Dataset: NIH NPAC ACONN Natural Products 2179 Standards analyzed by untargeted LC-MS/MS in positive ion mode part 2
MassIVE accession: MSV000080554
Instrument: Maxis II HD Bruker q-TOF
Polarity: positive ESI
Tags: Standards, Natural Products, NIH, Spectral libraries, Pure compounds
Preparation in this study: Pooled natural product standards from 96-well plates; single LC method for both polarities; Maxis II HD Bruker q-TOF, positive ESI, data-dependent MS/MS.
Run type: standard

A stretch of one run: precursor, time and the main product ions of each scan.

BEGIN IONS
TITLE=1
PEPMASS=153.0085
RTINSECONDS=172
74.929 16
78.995 13
97.007 100
101.013 25
106.972 14
108.958 15
108.989 25
110.019 16
115.016 11
122.968 18
132.013 20
140.977 16
141.014 17
141.986 24
END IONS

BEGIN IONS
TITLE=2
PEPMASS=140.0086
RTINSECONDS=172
70.030 27
76.963 18
78.995 28
79.024 10
79.984 15
97.005 51
99.002 100
106.955 24
117.009 10
124.960 42
124.997 12
125.957 6
135.013 13
END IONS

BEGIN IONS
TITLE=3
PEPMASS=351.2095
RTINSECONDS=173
93.068 13
99.064 12
111.076 10
117.071 12
121.066 12
202.132 12
211.113 14
212.115 12
230.131 15
287.184 14
296.166 14
297.169 31
315.182 19
351.214 100
END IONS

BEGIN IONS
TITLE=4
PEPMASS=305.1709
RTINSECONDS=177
91.055 12
99.086 11
105.069 16
108.011 18
129.071 15
131.076 14
133.102 17
139.007 18
157.019 17
168.006 13
169.048 11
171.906 12
201.168 12
305.173 100
END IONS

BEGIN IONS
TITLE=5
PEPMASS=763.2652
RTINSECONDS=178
123.043 1
191.103 5
203.032 2
224.007 16
225.016 33
226.019 3
242.019 3
243.028 5
293.076 2
381.102 1
392.946 1
393.133 100
394.135 16
417.228 1
END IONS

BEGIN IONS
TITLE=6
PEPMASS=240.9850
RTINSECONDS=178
84.959 100
97.066 17
102.952 11
102.971 37
120.984 31
134.977 14
152.990 12
161.096 8
162.923 10
162.971 44
163.986 11
180.983 52
184.048 11
198.995 24
END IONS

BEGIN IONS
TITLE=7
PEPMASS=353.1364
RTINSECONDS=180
105.068 7
119.048 8
125.985 6
135.923 7
147.044 28
154.972 6
168.931 6
175.037 15
189.093 7
203.035 100
215.076 7
261.077 6
289.042 6
293.076 10
END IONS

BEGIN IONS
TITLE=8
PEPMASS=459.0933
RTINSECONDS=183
131.086 9
134.956 15
152.966 14
164.998 9
168.961 8
205.030 12
239.051 67
240.056 10
241.067 100
242.070 10
303.066 22
363.071 72
364.073 12
381.084 18
END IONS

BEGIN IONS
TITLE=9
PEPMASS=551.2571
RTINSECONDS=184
119.087 12
265.154 22
283.166 10
287.127 100
288.130 14
295.125 11
303.074 14
305.074 10
321.106 18
339.113 20
357.142 9
418.706 9
440.197 12
519.197 10
END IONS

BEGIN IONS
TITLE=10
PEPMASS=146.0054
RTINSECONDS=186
70.959 94
72.934 35
86.001 87
96.005 100
99.093 84
102.932 55
104.013 60
105.037 58
113.967 89
115.988 43
116.007 80
118.926 57
123.989 100
134.907 37
END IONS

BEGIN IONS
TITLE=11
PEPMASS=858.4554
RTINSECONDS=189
115.075 10
223.110 9
241.120 6
265.158 50
266.160 6
283.169 100
284.173 18
311.165 11
325.180 73
326.184 12
343.190 21
403.213 37
404.217 5
438.251 14
END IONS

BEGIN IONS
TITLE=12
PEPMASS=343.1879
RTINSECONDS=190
183.175 11
197.099 8
205.101 7
208.086 8
212.081 9
222.100 8
223.111 14
225.091 8
240.113 9
240.231 100
241.121 20
265.158 20
283.169 62
284.170 12
END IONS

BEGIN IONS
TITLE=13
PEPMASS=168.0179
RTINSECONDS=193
87.020 13
92.995 17
100.000 100
101.006 45
101.998 93
102.969 12
108.016 95
109.005 46
110.010 27
111.004 31
112.001 14
120.981 18
138.018 43
138.991 20
END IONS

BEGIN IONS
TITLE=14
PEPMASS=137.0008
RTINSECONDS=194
77.987 35
86.002 13
86.992 65
87.991 8
95.008 78
95.998 100
97.004 4
99.004 5
104.014 31
108.092 5
115.979 7
116.004 8
120.967 4
125.009 6
END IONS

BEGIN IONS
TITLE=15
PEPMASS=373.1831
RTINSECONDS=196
91.055 13
97.066 10
99.043 9
109.028 28
127.039 12
169.017 10
169.050 11
211.094 100
212.102 10
215.077 10
245.114 14
329.033 12
347.044 17
351.041 9
END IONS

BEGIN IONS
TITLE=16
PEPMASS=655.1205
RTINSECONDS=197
97.028 47
109.029 17
127.039 30
181.086 26
187.060 17
211.096 28
255.065 100
256.065 18
271.120 17
329.033 22
331.177 31
332.178 29
347.045 30
353.158 22
END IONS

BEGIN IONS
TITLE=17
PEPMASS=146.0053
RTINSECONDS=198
72.937 26
86.001 50
86.994 71
90.950 20
95.012 100
95.997 34
104.008 21
107.984 27
108.960 29
115.977 21
116.909 28
117.910 48
134.918 91
136.920 34
END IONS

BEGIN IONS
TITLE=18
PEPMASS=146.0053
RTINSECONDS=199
70.958 39
77.989 38
86.002 24
86.994 62
88.911 19
95.008 82
95.998 100
97.007 31
104.014 34
108.960 56
116.007 25
116.910 20
117.974 24
134.920 35
END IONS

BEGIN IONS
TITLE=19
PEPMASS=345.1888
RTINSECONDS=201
71.086 26
81.034 9
85.063 3
97.028 100
99.080 23
109.027 22
127.039 29
129.926 4
144.944 4
185.012 7
211.099 6
225.123 4
277.115 3
291.128 3
END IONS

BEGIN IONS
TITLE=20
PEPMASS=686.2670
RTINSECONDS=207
109.029 1
172.977 2
209.044 4
309.091 2
327.108 1
381.153 3
399.164 100
400.168 17
401.166 2
686.273 48
END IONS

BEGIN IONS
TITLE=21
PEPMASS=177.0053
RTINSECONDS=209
86.002 29
86.994 22
91.054 9
95.009 100
96.005 30
104.014 44
105.011 13
108.994 9
116.005 26
117.002 18
118.000 14
125.010 12
146.006 7
147.005 8
END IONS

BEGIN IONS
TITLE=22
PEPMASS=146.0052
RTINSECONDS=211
77.989 21
86.006 83
86.992 28
88.969 15
90.947 53
95.009 100
95.998 52
100.945 20
104.013 88
105.044 28
105.917 23
108.923 38
116.909 57
134.920 29
END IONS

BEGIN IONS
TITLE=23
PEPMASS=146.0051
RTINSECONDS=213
72.939 32
77.990 19
86.991 23
90.944 31
95.008 74
95.997 100
104.010 43
118.971 46
120.854 22
125.941 24
134.919 100
135.919 40
136.920 42
138.977 20
END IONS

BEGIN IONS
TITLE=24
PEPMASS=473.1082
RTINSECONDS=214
95.085 7
107.081 7
119.085 10
131.087 13
138.985 8
165.000 10
183.116 9
224.040 7
239.051 26
240.056 9
241.069 100
242.075 17
363.071 58
381.088 16
END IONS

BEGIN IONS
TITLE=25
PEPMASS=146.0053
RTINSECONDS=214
70.954 7
71.930 12
72.938 12
77.983 9
86.004 13
86.991 27
90.945 10
95.009 100
95.998 19
104.014 17
108.962 13
116.909 11
134.921 13
135.920 13
END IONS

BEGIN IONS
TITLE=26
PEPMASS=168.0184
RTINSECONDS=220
90.902 13
92.993 25
100.001 65
100.991 18
101.008 15
101.998 63
108.016 100
108.978 10
109.006 35
110.011 14
120.980 24
134.990 9
138.017 34
139.991 12
END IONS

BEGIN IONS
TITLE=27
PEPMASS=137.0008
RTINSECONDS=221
77.991 20
81.017 7
86.006 19
86.993 64
87.928 9
88.949 8
94.966 12
94.988 11
95.009 100
95.998 96
104.014 77
109.989 8
116.006 9
118.988 8
END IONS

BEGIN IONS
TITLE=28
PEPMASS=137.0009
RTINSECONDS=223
77.987 27
78.011 4
79.018 6
86.004 8
86.992 40
94.988 5
95.009 100
95.998 76
97.002 12
100.918 4
104.014 47
116.007 24
116.992 4
120.957 7
END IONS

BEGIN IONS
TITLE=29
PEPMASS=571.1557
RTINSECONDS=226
413.099 2
427.081 4
441.097 3
457.101 3
470.103 7
471.106 7
472.110 4
498.097 10
499.101 10
500.101 2
514.125 8
556.137 11
557.138 4
571.162 100
END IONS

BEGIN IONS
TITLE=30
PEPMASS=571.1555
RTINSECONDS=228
413.117 4
427.080 5
443.112 3
457.095 7
470.100 7
471.109 6
472.112 4
498.096 10
499.099 11
500.103 5
514.126 7
556.141 11
557.141 7
571.160 100
END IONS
